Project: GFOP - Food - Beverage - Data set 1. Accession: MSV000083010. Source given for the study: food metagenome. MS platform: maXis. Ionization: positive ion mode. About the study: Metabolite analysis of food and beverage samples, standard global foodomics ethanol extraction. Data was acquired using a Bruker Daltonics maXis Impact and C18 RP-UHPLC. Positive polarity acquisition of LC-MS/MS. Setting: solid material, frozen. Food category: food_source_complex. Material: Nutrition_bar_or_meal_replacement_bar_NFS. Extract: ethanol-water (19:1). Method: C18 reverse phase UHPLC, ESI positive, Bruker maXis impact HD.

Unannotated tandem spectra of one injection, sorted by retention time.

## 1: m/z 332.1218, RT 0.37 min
1. 98.975/31
2. 128.022/64
3. 140.019/50
4. 146.021/30
5. 153.026/49
6. 154.020/30
7. 155.026/52
8. 171.025/65
9. 182.032/62
10. 201.006/48
11. 205.054/53
12. 214.059/31
13. 219.016/49
14. 228.074/100

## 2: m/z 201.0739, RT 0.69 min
1. 81.034/20
2. 109.027/100
3. 110.031/4
4. 127.038/24
5. 130.998/6
6. 149.013/4

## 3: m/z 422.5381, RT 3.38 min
1. 98.974/16
2. 131.000/100
3. 149.010/56
4. 297.483/16
5. 307.488/18

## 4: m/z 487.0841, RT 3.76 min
1. 185.040/27
2. 303.051/25
3. 324.021/28
4. 325.030/26
5. 326.034/4
6. 359.008/10
7. 377.018/18
8. 378.024/9
9. 395.027/16
10. 487.086/100

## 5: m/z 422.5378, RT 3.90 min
1. 131.000/100
2. 149.010/95
3. 167.017/36
4. 297.493/29
5. 376.518/32

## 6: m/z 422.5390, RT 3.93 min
1. 130.999/99
2. 149.010/100
3. 167.020/55
4. 289.944/32

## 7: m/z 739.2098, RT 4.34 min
1. 85.028/6
2. 115.034/4
3. 127.035/9
4. 133.050/8
5. 145.046/4
6. 301.068/100
7. 302.073/29
8. 303.081/5
9. 644.014/14
10. 645.016/4

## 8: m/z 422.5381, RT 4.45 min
1. 98.975/22
2. 131.001/100
3. 149.012/89
4. 167.020/29

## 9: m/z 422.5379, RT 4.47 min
1. 98.975/20
2. 100.989/18
3. 112.990/26
4. 131.000/100
5. 134.993/18
6. 149.010/99
7. 331.949/18

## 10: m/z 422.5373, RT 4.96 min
1. 112.992/17
2. 130.999/100
3. 149.012/58
4. 167.022/20
5. 223.047/15
6. 365.103/16

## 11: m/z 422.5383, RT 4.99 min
1. 131.001/100
2. 149.010/79
3. 167.022/21
4. 297.488/36
5. 307.487/41

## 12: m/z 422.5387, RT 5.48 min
1. 130.999/100
2. 149.010/65
3. 167.022/32
4. 317.498/19

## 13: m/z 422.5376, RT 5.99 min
1. 98.974/25
2. 112.988/23
3. 131.000/53
4. 149.012/100

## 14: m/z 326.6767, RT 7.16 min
1. 104.106/32
2. 112.990/21
3. 124.998/22
4. 131.002/25
5. 136.932/14
6. 139.028/10
7. 149.011/19
8. 158.043/16
9. 184.072/100
10. 198.967/15
11. 210.966/20
12. 216.974/12
13. 228.978/14
14. 281.153/11

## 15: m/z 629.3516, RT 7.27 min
1. 185.040/10
2. 203.051/15
3. 335.214/2
4. 449.283/3
5. 467.220/2
6. 467.297/79
7. 468.299/17
8. 469.302/5
9. 629.352/100

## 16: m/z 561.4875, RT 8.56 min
1. 95.084/38
2. 97.100/42
3. 111.116/28
4. 133.099/32
5. 135.116/31
6. 147.116/32
7. 149.130/27
8. 161.131/33
9. 163.147/32
10. 175.148/37
11. 245.224/96
12. 263.236/100
13. 543.476/29
14. 561.488/80

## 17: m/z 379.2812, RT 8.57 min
1. 339.226/11
2. 340.223/7
3. 379.282/100

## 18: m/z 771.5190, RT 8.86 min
1. 109.097/2
2. 184.072/89
3. 185.076/3
4. 319.264/3
5. 337.273/100
6. 338.276/23
7. 339.279/3
8. 599.505/6
9. 600.511/2
10. 627.538/2
11. 735.501/6
12. 736.503/3

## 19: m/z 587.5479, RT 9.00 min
1. 125.105/3
2. 305.245/10
3. 306.273/18
4. 307.280/2
5. 558.015/2
6. 587.550/100

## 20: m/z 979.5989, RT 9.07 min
1. 282.278/14
2. 283.282/3
3. 306.279/17
4. 307.282/10
5. 308.290/2
6. 575.500/12
7. 576.510/5
8. 577.518/4
9. 599.497/5
10. 600.513/3
11. 683.369/2
12. 979.599/100

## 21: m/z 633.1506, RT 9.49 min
1. 223.060/4
2. 224.062/4
3. 225.053/4
4. 285.006/3
5. 286.005/3
6. 299.060/4
7. 301.059/3
8. 355.066/4
9. 356.071/5
10. 357.067/11
11. 358.067/4
12. 361.022/3
13. 373.099/4
14. 633.152/100

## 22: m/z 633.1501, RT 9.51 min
1. 223.060/5
2. 224.063/3
3. 225.056/6
4. 285.009/5
5. 286.006/3
6. 287.001/4
7. 299.067/5
8. 301.059/9
9. 355.072/4
10. 356.067/5
11. 357.066/13
12. 359.021/3
13. 361.025/4
14. 633.151/100

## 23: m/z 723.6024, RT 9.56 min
1. 184.072/1
2. 720.468/1
3. 723.603/100

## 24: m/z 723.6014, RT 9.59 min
1. 184.071/11
2. 306.281/2
3. 579.512/2
4. 723.601/100

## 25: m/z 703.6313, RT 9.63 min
1. 184.072/23
2. 355.302/3
3. 384.326/32
4. 385.328/8
5. 401.350/15
6. 402.356/7
7. 665.601/10
8. 666.603/5
9. 682.602/5
10. 703.633/100

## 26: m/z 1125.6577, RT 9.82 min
1. 184.071/1
2. 845.409/3
3. 846.423/1
4. 1125.658/100

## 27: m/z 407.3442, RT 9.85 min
1. 124.997/17
2. 184.072/100
3. 185.069/5
4. 264.266/54
5. 265.270/11

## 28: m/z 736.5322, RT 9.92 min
1. 120.963/2
2. 184.072/12
3. 263.236/2
4. 306.277/17
5. 307.278/2
6. 313.271/3
7. 337.274/2
8. 426.237/5
9. 433.232/6
10. 575.505/13
11. 576.512/5
12. 597.489/3
13. 601.520/7
14. 736.533/100

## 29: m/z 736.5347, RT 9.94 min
1. 120.966/1
2. 184.071/1
3. 306.277/2
4. 313.274/1
5. 426.234/2
6. 433.233/1
7. 575.509/1
8. 576.506/1
9. 599.495/1
10. 601.516/1
11. 736.534/100

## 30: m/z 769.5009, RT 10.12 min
1. 184.072/71
2. 195.002/15
3. 313.273/25
4. 337.271/25
5. 338.278/9
6. 339.288/8
7. 433.231/75
8. 434.236/21
9. 439.230/10
10. 457.232/100
11. 458.238/23
12. 599.498/21
13. 600.505/8
14. 769.502/61

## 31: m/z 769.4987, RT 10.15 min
1. 184.072/75
2. 195.000/11
3. 313.273/33
4. 337.273/31
5. 338.274/9
6. 415.220/10
7. 433.232/100
8. 434.236/18
9. 439.222/13
10. 457.232/95
11. 458.238/22
12. 599.502/20
13. 600.509/9
14. 769.501/91

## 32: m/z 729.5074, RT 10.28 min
1. 109.100/3
2. 155.008/11
3. 184.072/6
4. 263.239/4
5. 313.273/100
6. 314.276/22
7. 319.262/4
8. 337.274/84
9. 338.276/13
10. 339.283/6
11. 575.507/7
12. 711.496/25
13. 712.504/9
14. 713.499/3

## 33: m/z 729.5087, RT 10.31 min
1. 109.100/4
2. 155.008/7
3. 184.072/6
4. 263.237/4
5. 306.280/5
6. 313.272/100
7. 314.277/17
8. 337.273/77
9. 338.277/23
10. 339.290/10
11. 575.504/7
12. 576.513/4
13. 711.500/24
14. 712.508/7

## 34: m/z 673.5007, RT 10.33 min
1. 261.222/4
2. 335.217/10
3. 391.242/4
4. 429.368/3
5. 430.378/4
6. 573.489/4
7. 574.494/3
8. 673.502/100

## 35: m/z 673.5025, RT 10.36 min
1. 163.039/5
2. 335.212/5
3. 337.241/3
4. 391.245/4
5. 392.246/3
6. 573.486/6
7. 671.484/3
8. 673.502/100

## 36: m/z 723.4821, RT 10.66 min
1. 135.041/3
2. 145.027/2
3. 163.038/100
4. 164.039/15
5. 181.048/2
6. 262.251/14
7. 308.292/4
8. 551.335/7
9. 607.390/6
10. 608.401/3
11. 663.466/3
12. 708.581/3

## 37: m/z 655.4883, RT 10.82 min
1. 317.208/6
2. 373.232/3
3. 375.254/4
4. 655.492/100

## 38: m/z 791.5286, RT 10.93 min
1. 184.072/52
2. 185.075/5
3. 457.237/3
4. 459.246/2
5. 511.287/5
6. 535.286/7
7. 536.306/2
8. 615.497/5
9. 616.502/2
10. 619.524/2
11. 620.540/2
12. 788.675/2
13. 791.531/100

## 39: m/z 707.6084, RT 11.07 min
1. 704.551/6
2. 705.583/8
3. 707.605/100

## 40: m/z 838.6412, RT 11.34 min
1. 262.249/2
2. 280.264/2
3. 644.601/3
4. 662.607/9
5. 663.605/2
6. 680.621/4
7. 681.624/2
8. 838.639/100

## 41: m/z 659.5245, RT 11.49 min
1. 321.239/4
2. 659.522/100

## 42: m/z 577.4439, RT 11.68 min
1. 127.110/5
2. 155.140/11
3. 183.171/6
4. 355.283/16
5. 377.264/6
6. 378.264/4
7. 383.313/16
8. 405.293/5
9. 411.346/12
10. 412.352/8
11. 433.327/5
12. 434.329/3
13. 575.421/4
14. 577.445/100

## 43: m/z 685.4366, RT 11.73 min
1. 685.436/100

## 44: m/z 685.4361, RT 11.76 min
1. 685.437/100

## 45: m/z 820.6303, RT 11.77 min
1. 162.102/2
2. 685.439/8
3. 817.068/2
4. 819.119/2
5. 820.628/100

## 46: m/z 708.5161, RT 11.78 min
1. 439.206/11
2. 495.265/82
3. 496.270/22
4. 497.275/6
5. 551.327/95
6. 552.332/32
7. 553.341/12
8. 607.391/100
9. 608.394/46
10. 609.395/7
11. 663.453/96
12. 664.459/40
13. 665.455/15
14. 687.470/5

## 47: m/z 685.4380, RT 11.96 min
1. 90.974/4
2. 615.496/100
3. 616.496/38
4. 617.507/6
5. 685.434/67

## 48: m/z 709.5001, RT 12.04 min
1. 551.331/3
2. 641.512/100
3. 642.516/39
4. 643.519/11
5. 644.515/3

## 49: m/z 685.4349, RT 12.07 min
1. 615.494/56
2. 616.496/26
3. 617.502/8
4. 685.437/100

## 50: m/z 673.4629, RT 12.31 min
1. 90.977/3
2. 127.109/3
3. 383.313/9
4. 384.323/4
5. 405.304/8
6. 439.376/6
7. 461.365/10
8. 605.474/100
9. 606.476/35
10. 607.477/7

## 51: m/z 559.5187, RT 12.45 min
1. 557.447/4
2. 559.518/100

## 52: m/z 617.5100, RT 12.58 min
1. 540.001/7
2. 615.577/5
3. 617.512/100

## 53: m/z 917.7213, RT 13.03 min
1. 319.223/3
2. 597.480/2
3. 599.503/3
4. 621.481/3
5. 637.488/7
6. 638.487/2
7. 917.723/100

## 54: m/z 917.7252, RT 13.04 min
1. 319.222/5
2. 597.482/2
3. 599.500/3
4. 621.483/2
5. 637.482/8
6. 638.482/3
7. 639.477/2
8. 917.722/100

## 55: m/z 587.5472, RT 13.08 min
1. 587.548/100
